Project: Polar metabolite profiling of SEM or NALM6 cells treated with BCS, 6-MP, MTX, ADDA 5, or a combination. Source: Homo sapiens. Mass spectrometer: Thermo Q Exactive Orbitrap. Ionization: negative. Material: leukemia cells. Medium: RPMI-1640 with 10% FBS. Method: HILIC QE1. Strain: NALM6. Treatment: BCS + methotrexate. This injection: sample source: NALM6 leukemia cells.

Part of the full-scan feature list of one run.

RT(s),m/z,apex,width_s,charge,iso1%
488,91.727,1.1e6,10,-,-
489,99.009,5.6e6,16,-,-
489,349.042,9.7e5,6,-,-
489,337.042,6.8e5,5,-,-
491,327.048,6.5e6,8,1,16
491,111.009,6.1e6,16,-,-
491,303.466,3.0e6,8,-,-
491,253.002,2.9e6,4,-,-
491,385.063,2.7e6,11,1,15
491,389.014,2.1e6,6,1,15
491,432.061,1.4e6,8,1,21
491,570.998,1.3e6,14,1,30
491,393.014,1.2e6,6,-,-
491,233.030,1.1e6,4,-,-
491,254.992,1.1e6,8,-,-
491,231.062,8.4e5,7,-,-
491,361.049,8.1e5,5,-,-
491,309.916,8.0e5,4,-,-
491,167.989,7.0e5,6,-,-
491,265.057,6.4e5,14,-,-
491,348.058,6.2e5,7,-,-
491,354.996,6.1e5,5,-,-
491,235.046,6.0e5,5,-,-
491,423.079,5.8e5,5,-,-
491,475.068,5.6e5,5,-,-
491,272.089,5.6e5,8,-,-
491,330.048,4.9e5,5,-,-
491,389.034,4.8e5,5,-,-
491,374.054,4.8e5,5,-,-
491,376.006,4.8e5,5,-,-
491,303.037,4.6e5,5,-,-
491,302.052,4.5e5,5,-,-
491,342.058,4.5e5,5,-,-
491,357.027,4.3e5,5,-,-
494,257.982,6.6e6,8,-,-
494,306.986,6.0e6,4,-,-
494,247.046,3.3e6,8,-,-
494,255.063,2.2e6,8,-,-
494,123.999,2.0e6,14,-,-
494,110.025,1.9e6,14,-,-
